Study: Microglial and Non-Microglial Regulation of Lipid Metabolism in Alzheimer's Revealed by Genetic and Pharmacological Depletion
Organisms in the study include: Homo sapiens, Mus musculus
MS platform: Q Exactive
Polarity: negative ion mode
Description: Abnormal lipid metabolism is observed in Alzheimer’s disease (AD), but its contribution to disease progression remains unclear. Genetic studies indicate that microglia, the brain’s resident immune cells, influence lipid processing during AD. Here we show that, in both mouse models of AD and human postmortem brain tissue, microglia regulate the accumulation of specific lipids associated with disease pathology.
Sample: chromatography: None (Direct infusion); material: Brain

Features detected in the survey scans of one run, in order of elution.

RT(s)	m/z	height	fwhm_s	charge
77	833.501	7.7e4	5	-
77	782.405	7.7e4	6	-
77	654.556	6.6e4	6	-
78	919.596	7.8e4	4	-
78	835.574	8.1e4	4	-
78	529.310	6.2e4	5	-
79	899.488	7.7e4	4	-
79	791.596	7.2e4	6	-
79	804.550	6.3e4	6	-
79	852.524	8.1e4	6	-
79	684.471	7.5e4	12	-
79	904.650	5.4e4	3	-
82	714.504	8.0e4	5	-
82	905.516	7.2e4	6	-
83	992.920	7.5e4	5	-
83	596.354	8.0e4	15	-
84	867.664	6.9e4	9	-
84	875.489	7.2e4	10	-
84	826.348	6.6e4	5	-
84	840.638	6.2e4	2	-
85	852.638	6.6e4	7	-
86	866.499	7.9e4	4	-
86	942.923	6.2e4	9	-
86	877.586	6.8e4	7	-
87	880.511	6.4e4	8	-
88	904.595	6.1e4	6	-
88	919.596	7.9e4	4	-
90	654.944	6.8e4	4	-
91	837.472	7.5e4	11	-
91	851.570	7.5e4	12	-
91	851.588	6.2e4	3	-
91	873.637	7.5e4	13	-
91	824.472	5.5e4	4	-
92	739.390	6.2e4	5	-
93	605.470	7.4e4	4	-
93	819.610	7.3e4	5	-
93	745.414	8.0e4	5	-
93	942.923	6.9e4	6	-
94	926.517	8.0e4	6	-
94	632.445	7.3e4	6	-
94	862.552	7.2e4	4	-
94	754.533	6.5e4	4	-
95	902.634	7.7e4	3	-
95	750.480	5.4e4	4	-
95	896.487	6.7e4	5	-
96	856.514	6.9e4	4	-
96	654.556	7.6e4	6	-
96	782.405	7.5e4	6	-
96	536.250	6.0e4	4	-
97	759.470	7.5e4	9	-
97	900.482	6.6e4	3	-
97	945.502	5.7e4	3	-
98	628.380	8.0e4	12	-
98	794.494	5.7e4	9	-
99	846.478	8.0e4	12	-
99	906.592	6.8e4	7	-
99	591.400	7.8e4	6	-
100	852.838	7.6e4	7	-
100	815.516	7.3e4	2	-
100	899.488	6.1e4	4	-
100	916.651	7.4e4	5	-
100	500.252	7.2e4	3	-
100	831.485	6.8e4	4	-
101	843.590	7.6e4	7	-
103	786.847	8.0e4	8	-
103	842.930	7.4e4	4	-
103	740.516	6.0e4	6	-
104	822.630	7.7e4	5	-
105	950.441	8.0e4	6	-
105	796.463	5.3e4	5	-
106	843.590	6.8e4	4	-
107	776.939	7.7e4	3	-
107	591.400	6.9e4	4	-
107	725.526	6.0e4	5	-
108	904.595	7.4e4	9	-
108	629.373	6.9e4	4	-
109	880.511	7.8e4	6	-
109	837.472	7.6e4	9	-
109	864.500	6.3e4	3	-
109	656.572	6.1e4	5	-
111	692.483	7.3e4	5	-
111	661.543	7.3e4	5	-
111	642.943	7.1e4	6	-
111	650.400	6.9e4	7	-
111	947.581	6.7e4	5	-
111	838.466	6.5e4	6	-
112	824.351	6.4e4	3	-
112	605.470	7.7e4	7	-
113	641.525	7.3e4	5	-
114	919.596	7.6e4	12	-
114	745.414	7.0e4	4	-
114	590.497	7.9e4	5	-
114	911.463	7.8e4	9	-
115	626.525	7.7e4	13	-
115	565.366	6.7e4	4	-
115	864.613	6.6e4	4	-
116	820.539	8.0e4	4	-
116	824.472	7.8e4	9	-
116	754.549	8.0e4	6	-
118	831.486	7.5e4	7	-
118	634.504	7.2e4	9	-
118	838.519	6.5e4	5	-
119	835.574	7.9e4	10	-
120	942.923	8.0e4	16	-
120	590.498	7.1e4	4	-
120	884.470	7.6e4	8	-
120	904.595	6.8e4	8	-
121	782.405	5.7e4	3	-
122	906.667	5.7e4	5	-
123	833.543	7.3e4	6	-
123	794.504	7.9e4	8	-
123	911.463	5.9e4	6	-
124	740.424	6.8e4	7	-
124	942.923	8.0e4	4	-
124	864.612	6.5e4	3	-
124	874.511	5.9e4	5	-
125	876.482	7.6e4	5	-
125	768.455	7.1e4	10	-
126	776.939	7.0e4	4	-
126	906.668	5.4e4	5	-
127	741.500	7.9e4	5	-
127	590.497	8.0e4	6	-
127	875.489	6.8e4	7	-
128	842.930	6.5e4	8	-
128	685.550	7.2e4	12	-
128	879.521	7.1e4	6	-
130	873.593	7.7e4	8	-
130	906.592	7.6e4	6	-
130	920.589	7.5e4	5	-
131	822.478	7.7e4	8	-
131	831.486	6.0e4	5	-
131	877.586	6.3e4	6	-
132	900.482	7.7e4	7	-
132	874.603	7.4e4	6	-
132	808.544	6.5e4	4	-
132	835.572	5.5e4	4	-
133	604.476	7.2e4	26	-
134	782.405	6.0e4	3	-
134	780.581	6.8e4	6	-
135	776.939	7.4e4	8	-
135	554.951	7.8e4	4	-
135	860.551	6.7e4	3	-
136	640.343	7.1e4	3	-
136	868.476	6.0e4	4	-
137	864.613	7.2e4	10	-
138	875.488	7.8e4	4	-
138	851.588	7.4e4	6	-
138	826.348	6.5e4	7	-
139	604.513	7.5e4	15	-
139	911.463	7.0e4	5	-
139	902.634	7.8e4	5	-
139	685.551	6.5e4	4	-
140	692.939	7.9e4	6	-
140	632.445	7.8e4	17	-
140	792.933	7.2e4	3	-
140	824.351	7.8e4	18	-
140	745.414	6.9e4	6	-
141	794.504	7.7e4	4	-
141	879.522	6.3e4	4	-
143	776.939	7.3e4	3	-
143	810.596	8.0e4	8	-
143	926.517	7.9e4	3	-
144	759.470	7.6e4	25	-
144	739.390	6.1e4	4	-
145	685.551	7.2e4	5	-
145	874.649	7.2e4	6	-
145	604.513	6.4e4	4	-
147	609.947	7.8e4	9	-
147	640.343	7.7e4	7	-
147	810.941	7.4e4	7	-
147	953.835	6.7e4	7	-
149	879.522	7.5e4	5	-
150	740.516	7.2e4	7	-
151	684.471	6.9e4	2	-
152	596.354	7.6e4	3	-
152	604.476	7.5e4	10	-
152	877.586	7.3e4	7	-
152	905.517	6.6e4	5	-
152	720.936	6.4e4	3	-
152	835.572	6.3e4	6	-
152	559.950	8.0e4	4	-
152	626.525	7.9e4	9	-
153	856.533	7.4e4	17	-
153	529.310	6.8e4	4	-
154	893.617	7.4e4	5	-
154	846.478	7.9e4	5	-
155	794.504	7.1e4	3	-
155	776.939	6.9e4	5	-
156	953.835	7.7e4	8	-
157	875.489	6.4e4	3	-
158	790.415	6.8e4	4	-
158	592.946	6.4e4	8	-
160	842.929	7.7e4	3	-
161	776.939	7.9e4	14	-
161	692.939	7.9e4	5	-
161	726.942	7.9e4	5	-
161	824.351	7.9e4	5	-
161	739.390	7.3e4	13	-
161	947.581	7.1e4	5	-
161	604.476	7.0e4	4	-
161	650.400	6.6e4	6	-
161	500.252	7.8e4	20	-
161	877.669	6.9e4	7	-
161	796.596	6.0e4	4	-
162	879.521	5.8e4	2	-
162	741.500	6.8e4	5	-
165	833.502	7.6e4	9	-
165	843.590	7.2e4	4	-
165	826.348	8.0e4	4	-
166	599.317	7.5e4	4	-
166	750.480	7.8e4	5	-
166	745.414	7.5e4	6	-
166	950.440	7.4e4	7	-
166	893.617	6.5e4	3	-
166	565.366	6.0e4	4	-
168	860.470	7.6e4	2	-
170	739.390	8.0e4	7	-
170	874.649	7.5e4	7	-
171	824.351	8.0e4	5	-
171	920.589	5.8e4	3	-
173	529.310	6.1e4	3	-
174	582.234	7.2e4	3	-
174	844.482	7.2e4	6	-
174	879.522	6.5e4	12	-
175	856.533	7.0e4	7	-
175	824.528	7.6e4	8	-
176	820.639	7.4e4	9	-
177	893.617	8.0e4	5	-
177	862.551	7.2e4	3	-
177	868.946	6.8e4	5	-
177	864.612	6.7e4	5	-
178	782.405	7.7e4	17	-
178	745.414	7.7e4	6	-
179	650.400	8.0e4	6	-
180	921.846	7.7e4	11	-
180	582.233	6.2e4	4	-
181	835.573	7.8e4	9	-
181	950.441	7.3e4	8	-
182	655.504	7.7e4	16	-
182	808.678	7.3e4	4	-
182	780.582	6.1e4	4	-
184	877.669	8.0e4	15	-
184	529.310	7.2e4	6	-
185	884.470	7.6e4	10	-
185	651.473	6.8e4	4	-
185	898.505	6.6e4	4	-
185	796.463	6.5e4	6	-
186	604.476	6.1e4	5	-
186	755.497	6.9e4	4	-
186	860.470	6.9e4	7	-
186	835.573	6.5e4	5	-
187	795.594	6.7e4	3	-
187	856.534	7.1e4	5	-
187	815.722	6.7e4	4	-
188	714.504	7.4e4	3	-
188	565.366	6.4e4	5	-
188	626.525	7.5e4	6	-
188	820.639	7.4e4	6	-
189	911.463	6.8e4	6	-
189	843.590	6.4e4	6	-
189	568.436	7.8e4	9	-
191	604.476	6.9e4	4	-
191	868.946	7.0e4	9	-
192	898.505	7.6e4	10	-
192	849.572	7.3e4	4	-
194	760.945	7.8e4	13	-
194	861.545	7.8e4	14	-
194	500.252	7.4e4	4	-
195	684.471	8.0e4	5	-
195	596.353	7.6e4	10	-
195	904.651	6.4e4	6	-
195	902.634	8.1e4	3	-
195	809.562	8.0e4	11	-
195	877.586	7.4e4	7	-
195	826.348	6.8e4	3	-
197	776.495	7.2e4	3	-
198	650.400	6.5e4	4	-
199	851.522	7.5e4	9	-
199	838.536	7.8e4	5	-
200	761.486	7.8e4	4	-
200	685.588	6.0e4	4	-
201	604.513	7.5e4	10	-
201	740.424	6.2e4	5	-
201	860.471	6.7e4	4	-
201	838.519	6.2e4	3	-
203	874.649	7.1e4	3	-
204	877.669	7.6e4	6	-
204	685.550	7.3e4	5	-
204	590.497	7.3e4	8	-
204	905.516	5.7e4	4	-
205	815.722	7.3e4	4	-
205	879.521	8.0e4	9	-
205	651.473	7.5e4	8	-
205	945.502	6.1e4	3	-
206	893.617	7.8e4	12	-
209	906.592	7.2e4	5	-
209	821.606	6.4e4	5	-
209	860.470	7.6e4	9	-
210	629.373	8.0e4	7	-
210	591.399	6.1e4	4	-
210	870.925	7.1e4	3	-
212	650.400	8.0e4	4	-
212	685.550	7.9e4	5	-
212	796.462	7.5e4	6	-
212	868.540	6.1e4	5	-
212	714.504	6.4e4	4	-
214	878.636	7.3e4	6	-
214	848.561	7.2e4	5	-
214	904.926	6.4e4	6	-
214	913.460	5.7e4	4	-
216	861.546	7.2e4	7	-
217	775.931	6.6e4	5	-
217	810.596	7.3e4	8	-
218	684.471	8.0e4	4	-
219	795.593	7.9e4	6	-
219	675.938	7.2e4	2	-
221	776.939	8.0e4	14	-
221	588.953	7.2e4	4	-
221	815.515	6.2e4	3	-
222	902.634	5.8e4	5	-
222	856.533	6.7e4	6	-
223	833.502	7.7e4	6	-
223	921.845	8.0e4	17	-
223	852.524	7.7e4	6	-
223	628.380	7.5e4	8	-
223	582.234	6.6e4	4	-
224	908.920	7.4e4	4	-
224	769.516	6.5e4	5	-
225	873.593	7.7e4	3	-
226	739.390	6.6e4	7	-
227	590.497	6.8e4	5	-
227	889.668	7.6e4	5	-
227	591.400	7.5e4	3	-
228	529.310	5.7e4	4	-
228	849.572	6.9e4	6	-
229	820.639	8.0e4	4	-
229	745.414	7.9e4	6	-
229	675.938	7.5e4	5	-
230	837.472	7.8e4	4	-
230	632.445	7.6e4	7	-
230	740.424	7.6e4	10	-
231	685.551	6.7e4	7	-
233	810.941	7.1e4	5	-
233	588.953	6.5e4	5	-
234	681.501	7.9e4	4	-
234	874.603	7.0e4	4	-
236	780.584	6.7e4	3	-
